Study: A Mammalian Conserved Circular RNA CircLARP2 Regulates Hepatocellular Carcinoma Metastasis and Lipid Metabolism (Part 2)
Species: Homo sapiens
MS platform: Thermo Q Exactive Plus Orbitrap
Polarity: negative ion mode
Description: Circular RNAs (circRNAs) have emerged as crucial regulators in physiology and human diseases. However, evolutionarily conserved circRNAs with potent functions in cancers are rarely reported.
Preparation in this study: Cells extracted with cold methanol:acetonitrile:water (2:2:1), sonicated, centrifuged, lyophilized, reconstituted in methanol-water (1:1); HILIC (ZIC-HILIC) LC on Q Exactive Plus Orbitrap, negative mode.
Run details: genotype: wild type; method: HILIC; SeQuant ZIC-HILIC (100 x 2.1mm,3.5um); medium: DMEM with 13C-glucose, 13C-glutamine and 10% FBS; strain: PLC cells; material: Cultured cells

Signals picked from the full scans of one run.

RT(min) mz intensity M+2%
6.01 430.925 2.3e5 -
6.01 462.878 2.1e5 -
6.01 410.860 1.7e5 -
6.02 201.859 3.1e5 -
6.02 538.371 2.0e5 -
6.02 587.139 4.0e5 -
6.02 576.186 2.4e5 -
6.02 520.154 1.7e5 -
6.03 297.243 6.8e5 -
6.03 449.163 6.4e5 -
6.03 453.158 4.4e5 17
6.03 307.246 1.9e5 -
6.03 833.418 1.8e5 -
6.03 259.243 1.8e5 -
6.04 629.455 9.0e5 -
6.04 419.153 7.1e5 -
6.04 697.443 4.9e5 13
6.04 517.150 3.7e5 -
6.04 709.399 3.7e5 27
6.04 361.191 3.7e5 -
6.04 422.132 3.6e5 28
6.04 706.391 3.4e5 -
6.04 765.430 3.2e5 -
6.04 457.166 3.1e5 -
6.04 707.395 2.8e5 -
6.04 607.473 2.2e5 -
6.04 490.166 2.2e5 -
6.04 538.351 2.2e5 -
6.04 690.395 1.9e5 -
6.04 497.166 1.8e5 -
6.04 451.163 1.1e6 -
6.04 525.153 3.1e5 -
6.04 450.166 2.2e5 -
6.05 432.161 9.7e5 -
6.05 419.301 7.0e5 -
6.05 519.151 7.0e5 -
6.05 643.170 5.5e5 -
6.05 448.155 3.7e5 -
6.05 429.179 2.4e5 -
6.05 492.309 2.3e5 -
6.05 469.331 2.0e5 -
6.05 589.134 1.9e5 -
6.05 575.183 8.9e5 -
6.05 655.126 3.1e5 -
6.05 711.157 2.6e5 -
6.05 521.146 2.4e5 -
6.05 585.138 2.4e5 -
6.06 299.259 4.6e5 -
6.06 653.125 2.3e5 -
6.06 464.315 2.6e5 -
6.06 467.325 2.1e5 -
6.06 723.114 1.8e5 -
6.06 508.340 5.2e5 -
6.07 253.217 6.0e5 -
6.07 382.145 1.9e5 -
6.07 321.204 1.7e5 -
6.07 445.190 1.7e5 -
6.08 381.280 9.5e5 -
6.08 353.143 4.2e5 -
6.08 412.192 4.1e5 -
6.08 735.442 3.2e5 -
6.08 365.246 3.0e5 56
6.08 401.148 2.2e5 -
6.08 429.195 6.1e5 -
6.08 375.275 2.1e5 -
6.09 885.550 3.4e5 -
6.09 571.372 7.8e5 -
6.09 583.412 4.2e5 -
6.09 585.419 3.4e5 -
6.09 582.409 3.3e5 -
6.09 580.402 3.0e5 -
6.09 587.426 2.1e5 -
6.09 579.399 2.0e5 -
6.09 704.337 1.7e5 -
6.10 588.898 9.8e5 -
6.10 398.886 7.5e5 -
6.10 464.878 7.2e5 41
6.10 656.885 5.1e5 -
6.10 600.854 3.9e5 -
6.10 581.406 3.2e5 -
6.10 573.379 3.0e5 -
6.10 636.349 2.8e5 -
6.10 462.878 2.5e5 -
6.10 173.926 2.1e5 -
6.10 598.853 1.7e5 -
6.10 530.865 1.7e5 -
6.10 578.395 1.7e5 -
6.10 532.866 4.7e5 37
6.10 414.850 2.2e5 -
6.10 736.829 1.7e5 -
6.11 510.882 3.7e5 -
6.11 538.869 3.6e5 -
6.11 386.862 3.5e5 -
6.11 136.894 2.4e5 -
6.11 378.918 2.0e5 -
6.11 158.978 1.9e5 -
6.11 376.903 1.8e5 -
6.11 394.890 9.5e5 -
6.11 668.841 2.7e5 -
6.11 724.873 2.6e5 -
6.11 578.870 2.5e5 -
6.11 388.858 2.1e5 -
6.11 498.913 1.8e5 -
6.11 182.900 1.6e5 -
6.12 887.558 2.1e5 -
6.12 646.858 2.0e5 -
6.12 886.553 1.7e5 -
6.12 902.608 1.7e5 -
6.12 180.899 2.4e5 -
6.12 318.875 2.3e5 -
6.13 442.894 4.4e5 -
6.13 410.860 2.2e5 -
6.13 199.931 2.1e5 -
6.13 384.862 1.7e5 -
6.13 258.916 5.4e5 -
6.13 470.881 4.2e5 -
6.13 242.943 3.1e5 -
6.13 482.837 2.6e5 -
6.13 450.299 9.4e5 -
6.13 312.909 8.9e5 7
6.13 326.903 6.5e5 -
6.13 199.851 4.8e5 -
6.13 453.309 3.4e5 -
6.13 478.294 2.6e5 -
6.13 215.922 2.1e5 -
6.13 518.286 1.8e5 -
6.13 340.940 1.7e5 -
6.14 334.906 8.3e5 -
6.14 285.877 2.6e5 -
6.14 606.856 2.3e5 -
6.14 392.865 1.8e5 -
6.15 430.925 2.8e5 -
6.15 397.236 2.2e5 -
6.15 170.944 2.2e5 -
6.15 465.223 2.0e5 -
6.16 599.395 2.6e5 -
6.16 597.388 2.1e5 -
6.17 347.220 1.1e6 -
6.17 619.170 3.9e5 -
6.17 538.351 3.8e5 -
6.17 424.155 3.1e5 -
6.17 396.155 1.8e5 -
6.17 661.399 1.7e5 -
6.18 415.208 7.9e5 -
6.18 408.161 6.8e5 -
6.18 483.195 5.0e5 -
6.18 495.151 4.8e5 37
6.18 425.163 4.0e5 -
6.18 427.163 9.4e5 37
6.18 493.353 4.6e5 -
6.18 497.366 4.5e5 -
6.18 551.183 4.2e5 -
6.18 631.126 3.1e5 -
6.18 563.138 3.1e5 47
6.18 486.330 2.5e5 -
6.18 499.373 2.5e5 -
6.18 458.221 2.3e5 -
6.18 493.150 2.1e5 -
6.18 466.166 1.9e5 -
6.19 494.356 5.6e5 -
6.19 483.319 9.6e5 -
6.19 395.153 6.2e5 -
6.19 485.326 4.7e5 -
6.19 495.360 4.6e5 -
6.19 404.301 4.3e5 16
6.19 496.363 3.5e5 -
6.19 490.343 3.1e5 -
6.19 401.291 2.9e5 -
6.19 394.272 2.8e5 -
6.20 548.297 7.7e5 19
6.20 492.350 5.3e5 -
6.20 491.346 3.1e5 -
6.20 616.284 2.9e5 -
6.20 687.158 2.2e5 -
6.20 391.262 2.2e5 -
6.20 551.307 2.1e5 -
6.20 488.336 2.0e5 -
6.20 291.233 7.1e5 14
6.20 117.919 4.4e5 -
6.20 362.237 1.8e5 -
6.20 755.145 1.7e5 -
6.21 412.192 4.8e5 -
6.21 410.860 2.6e5 -
6.21 461.185 2.4e5 -
6.21 197.049 2.1e5 -
6.21 420.288 2.0e5 -
6.21 195.033 2.0e5 -
6.22 146.938 1.1e6 -
6.22 656.885 6.1e5 -
6.22 365.246 3.0e5 -
6.22 478.847 1.7e5 -
6.23 588.898 1.1e6 -
6.23 102.949 2.9e5 -
6.23 523.364 2.0e5 -
6.23 378.918 1.8e5 -
6.23 310.931 1.7e5 -
6.23 260.916 8.4e5 -
6.23 398.886 7.0e5 14
6.23 396.218 3.8e5 -
6.23 578.869 2.9e5 -
6.23 375.275 2.2e5 -
6.23 253.217 1.9e5 -
6.23 534.861 1.9e5 -
6.23 792.860 1.8e5 -
6.23 736.829 1.7e5 -
6.23 464.878 7.3e5 38
6.23 148.061 6.6e5 -
6.23 600.854 4.3e5 42
6.23 318.875 2.2e5 -
6.23 598.853 1.7e5 -
6.24 668.841 2.8e5 -
6.24 306.919 9.1e5 -
6.24 532.866 5.7e5 -
6.24 374.906 4.7e5 -
6.24 442.894 4.6e5 -
6.24 510.882 4.2e5 -
6.24 724.873 4.0e5 -
6.24 462.878 3.1e5 -
6.24 308.916 3.0e5 -
6.24 240.929 3.0e5 -
6.24 388.858 1.9e5 -
6.24 646.857 1.8e5 -
6.25 470.881 4.1e5 -
6.25 386.862 3.1e5 -
6.25 538.869 3.0e5 -
6.25 284.877 1.0e6 -
6.25 530.865 2.0e5 -
6.26 129.936 3.1e5 -
6.28 651.400 5.0e5 97
6.28 649.393 3.6e5 -
6.28 707.347 3.2e5 64
6.28 718.384 1.9e5 -
6.28 518.286 1.8e5 -
6.28 639.360 8.4e5 -
6.28 576.389 8.3e5 -
6.28 577.392 7.9e5 -
6.28 704.337 6.7e5 30
6.28 508.341 5.8e5 21
6.28 641.366 4.9e5 18
6.28 453.309 4.2e5 -
6.28 650.396 3.8e5 -
6.28 648.390 3.7e5 -
6.28 341.142 3.5e5 -
6.28 772.324 3.3e5 27
6.28 558.333 3.3e5 -
6.28 655.413 3.2e5 -
6.28 511.351 3.1e5 -
6.28 654.308 3.0e5 27
6.28 647.386 2.5e5 -
6.28 646.383 2.5e5 -
6.28 719.387 2.4e5 88
6.28 370.145 2.2e5 -
6.28 717.381 1.8e5 -
6.28 122.025 1.7e5 -
6.28 775.335 1.7e5 -
6.29 398.233 4.3e5 -
6.29 513.357 1.9e5 -
6.30 509.288 4.2e5 -
6.30 515.308 3.8e5 -
6.30 543.377 1.7e5 -
6.30 840.312 1.7e5 40
6.30 388.307 3.1e5 -
6.30 433.332 2.7e5 -
6.31 480.346 8.7e5 -
6.31 481.332 6.3e5 -
6.31 512.298 3.5e5 -
6.32 148.061 7.3e5 -
6.32 442.894 3.6e5 -
6.32 538.869 2.9e5 -
6.32 455.211 2.4e5 -
6.32 458.221 2.4e5 -
6.33 464.878 6.1e5 42
6.33 221.154 6.1e5 -
6.33 656.885 4.9e5 -
6.33 532.866 4.3e5 39
6.33 600.854 3.9e5 -
6.33 510.882 3.3e5 -
6.33 668.841 2.8e5 -
6.33 724.873 2.7e5 -
6.33 578.870 2.4e5 -
6.33 318.875 2.1e5 -
6.33 410.860 1.8e5 -
6.33 646.857 1.7e5 -
6.33 588.898 1.1e6 -
6.33 397.274 2.9e5 -
6.33 308.916 2.9e5 -
6.33 606.856 2.1e5 -
6.33 482.837 2.1e5 -
6.33 148.939 2.0e5 -
6.33 736.828 1.7e5 -
6.34 324.878 1.9e5 -
6.35 597.388 9.4e5 -
6.35 594.378 6.0e5 -
6.35 596.384 5.5e5 -
6.35 667.382 2.1e5 -
6.35 396.218 6.1e5 -
6.35 533.211 3.3e5 -
6.35 601.198 2.1e5 -
6.36 465.223 7.0e5 15
6.37 337.205 1.2e6 -
6.37 580.234 9.1e5 -
6.37 489.340 7.7e5 -
6.37 684.272 6.6e5 -
6.37 553.314 5.2e5 -
6.37 560.337 4.8e5 -
6.37 561.340 4.6e5 -
6.37 429.173 4.6e5 -
6.37 558.330 3.8e5 -
6.37 565.354 3.7e5 -
6.37 583.244 3.5e5 -
6.37 538.268 3.3e5 -
6.37 564.351 3.1e5 -
6.37 559.334 2.9e5 -
6.37 567.361 2.6e5 -
6.37 458.177 2.4e5 -
6.37 585.251 2.2e5 -
6.37 899.598 2.0e5 -
6.37 477.179 1.9e5 -
6.37 633.341 1.7e5 -
6.37 593.278 1.7e5 -
6.37 551.307 1.0e6 -
6.37 562.344 5.2e5 -
6.37 563.347 4.9e5 -
6.37 619.294 4.3e5 -
6.37 634.243 3.3e5 25
6.37 283.264 3.2e5 -
6.37 752.260 3.2e5 35
6.37 687.282 2.3e5 -
6.37 630.331 2.1e5 -
6.37 556.324 2.1e5 -
6.37 686.278 2.1e5 -
6.37 606.255 1.9e5 -
6.37 385.311 1.7e5 -
6.37 631.334 1.7e5 -
6.37 820.247 1.7e5 -
6.38 148.061 6.2e5 -
6.38 621.302 2.9e5 19
6.38 173.926 2.1e5 -
6.38 279.233 5.0e5 -
6.38 582.240 2.9e5 -
6.38 685.275 2.6e5 -
6.38 396.160 2.5e5 -
6.38 628.324 2.4e5 -
6.38 626.318 1.7e5 -
6.39 367.158 4.9e5 -
6.39 267.233 2.8e5 -
6.39 864.560 2.2e5 -
6.39 889.564 2.1e5 -
6.41 355.264 6.3e5 -
6.41 299.259 5.3e5 -
6.41 357.271 4.1e5 -
6.41 313.306 3.9e5 -
6.41 311.299 3.7e5 -
6.41 373.236 2.9e5 -
6.41 405.174 2.8e5 -
6.41 309.293 2.6e5 -
6.41 441.223 2.1e5 -
6.41 242.176 1.9e5 -
6.41 453.179 1.7e5 -
6.41 434.176 1.7e5 -
6.42 301.266 2.3e5 -
6.42 315.313 2.2e5 -
6.43 511.342 5.7e5 -
6.43 509.335 4.9e5 -
6.43 508.331 3.9e5 -
6.43 513.348 1.7e5 -
6.44 506.325 8.2e5 -
6.46 407.187 5.5e5 -
6.46 270.862 3.3e5 -
6.46 456.240 2.6e5 -
6.46 475.174 2.2e5 -
6.46 602.849 1.8e5 -
6.46 386.862 3.8e5 -
6.46 318.875 2.5e5 -
6.46 313.909 2.3e5 -
6.46 521.913 2.0e5 -
6.47 216.853 2.5e5 -
6.47 674.843 2.1e5 -
6.47 317.951 3.3e5 -
6.47 430.925 3.2e5 -
6.48 388.858 2.4e5 -
6.48 341.195 1.9e5 -
6.48 600.315 5.2e5 -
6.48 185.911 1.7e5 -
6.49 188.903 3.1e5 -
6.49 201.859 3.4e5 -
6.49 370.296 2.9e5 -
6.49 462.878 2.8e5 -
6.49 327.281 2.2e5 -
6.49 890.568 2.2e5 -
6.50 792.860 2.7e5 -
6.50 410.860 2.4e5 -
6.50 566.900 1.8e5 -
6.51 394.890 9.9e5 -
6.51 312.909 9.4e5 -
6.51 402.894 9.3e5 -
6.51 470.881 5.6e5 -
6.51 442.894 5.5e5 -
6.51 538.869 5.0e5 -
6.51 724.873 3.8e5 -
